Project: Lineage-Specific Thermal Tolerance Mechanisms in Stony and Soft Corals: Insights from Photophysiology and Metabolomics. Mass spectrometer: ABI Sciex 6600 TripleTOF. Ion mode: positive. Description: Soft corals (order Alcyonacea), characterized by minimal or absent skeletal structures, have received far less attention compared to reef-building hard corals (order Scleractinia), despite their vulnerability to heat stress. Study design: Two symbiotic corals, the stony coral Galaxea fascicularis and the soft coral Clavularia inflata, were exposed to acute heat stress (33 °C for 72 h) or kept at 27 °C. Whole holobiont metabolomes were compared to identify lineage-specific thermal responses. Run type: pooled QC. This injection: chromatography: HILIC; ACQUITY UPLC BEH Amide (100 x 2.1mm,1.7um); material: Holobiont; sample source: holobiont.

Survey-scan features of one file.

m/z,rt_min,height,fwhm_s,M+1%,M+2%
450.379,1.13,1.5e6,17,-,-
497.224,1.13,1.2e6,10,-,-
402.394,1.14,7.8e6,7,28,-
123.055,1.14,4.2e6,5,-,-
711.560,1.14,3.1e6,13,-,-
312.326,1.14,2.1e6,8,-,-
178.098,1.14,1.6e6,52,-,-
226.083,1.14,1.4e6,14,-,-
471.340,1.14,1.3e6,5,-,-
187.108,1.14,1.3e6,5,-,-
84.064,1.14,1.2e6,3,-,-
769.277,1.15,5.5e6,22,-,-
421.308,1.15,2.9e6,11,-,-
875.613,1.15,2.4e6,29,-,-
813.577,1.15,2.2e6,5,-,-
452.167,1.15,1.9e6,13,-,-
530.493,1.15,1.2e6,11,-,-
424.319,1.16,1.4e7,10,26,-
429.274,1.16,5.9e6,10,24,-
378.166,1.16,2.9e6,9,-,-
501.365,1.16,2.1e6,5,-,-
427.353,1.16,2.1e6,24,-,-
548.504,1.16,2.0e6,14,-,-
450.151,1.16,1.7e6,14,-,-
227.129,1.16,1.3e6,13,-,-
359.220,1.16,1.2e6,5,-,-
328.150,1.16,1.0e6,5,-,-
98.984,1.17,1.4e7,10,-,-
500.361,1.17,1.2e7,6,54,-
155.010,1.17,8.1e6,10,-,-
710.557,1.17,6.3e6,16,-,-
316.321,1.17,4.1e6,7,-,-
696.541,1.17,2.7e6,15,-,-
438.335,1.17,2.7e6,9,-,-
491.848,1.17,2.6e6,5,-,-
496.193,1.17,2.2e6,17,-,-
451.330,1.17,1.5e6,9,-,-
105.070,1.17,1.5e6,13,-,-
362.248,1.17,1.4e6,27,-,-
213.088,1.17,1.4e6,38,-,-
253.119,1.17,1.2e6,31,-,-
734.557,1.17,1.0e6,7,-,-
475.192,1.17,1.0e6,4,-,-
410.303,1.18,3.0e6,10,-,-
306.134,1.18,3.0e6,7,-,-
770.280,1.18,2.0e6,24,-,-
127.073,1.18,1.6e6,65,-,-
982.690,1.18,1.5e6,3,-,-
731.339,1.18,1.5e6,9,-,-
173.035,1.18,1.2e6,11,-,-
140.082,1.18,1.2e6,9,-,-
388.143,1.18,1.1e6,5,-,-
507.871,1.18,1.1e6,3,-,-
514.167,1.19,2.8e6,14,-,-
493.354,1.19,1.9e6,7,-,-
687.281,1.19,1.2e6,11,-,-
393.277,1.21,1.5e7,10,21,-
284.295,1.21,2.8e6,7,-,-
99.092,1.21,2.0e6,88,-,-
308.117,1.21,2.0e6,10,-,-
147.067,1.21,1.4e6,7,-,-
593.276,1.22,1.2e7,6,37,-
418.389,1.22,2.5e6,8,-,-
454.366,1.22,2.2e6,19,-,-
240.124,1.22,1.4e6,12,-,-
96.956,1.22,1.4e6,24,-,-
415.258,1.22,1.2e6,5,-,-
291.061,1.23,2.1e6,11,-,-
211.098,1.23,1.5e6,5,-,-
779.299,1.23,1.4e6,5,-,-
173.107,1.23,1.4e6,9,-,-
411.140,1.23,1.4e6,5,-,-
811.641,1.23,1.3e6,23,-,-
464.166,1.23,1.1e6,3,-,-
379.261,1.24,1.4e7,11,21,-
576.447,1.24,6.9e6,17,39,-
288.290,1.24,3.3e6,8,-,-
390.358,1.24,3.1e6,8,-,-
403.284,1.24,1.7e6,15,-,-
175.123,1.24,1.4e6,5,-,-
534.488,1.24,1.2e6,6,-,-
523.212,1.24,1.0e6,5,-,-
522.374,1.25,9.9e6,7,66,-
874.610,1.25,8.5e6,33,-,-
239.149,1.25,4.6e6,8,-,-
443.166,1.25,3.0e6,14,-,-
401.243,1.25,1.3e6,4,-,-
171.067,1.25,1.0e6,5,-,-
164.093,1.26,3.9e6,96,-,-
786.623,1.26,2.4e6,8,-,-
396.287,1.26,1.7e6,10,-,-
363.252,1.26,1.5e6,18,-,-
217.120,1.26,1.4e6,7,-,-
321.156,1.26,1.2e6,9,-,-
191.104,1.26,1.1e6,6,-,-
355.248,1.27,4.6e6,6,-,-
785.614,1.27,2.6e6,9,-,-
272.258,1.27,1.7e6,8,-,-
192.124,1.27,1.1e6,13,-,-
193.108,1.27,1.1e6,5,-,-
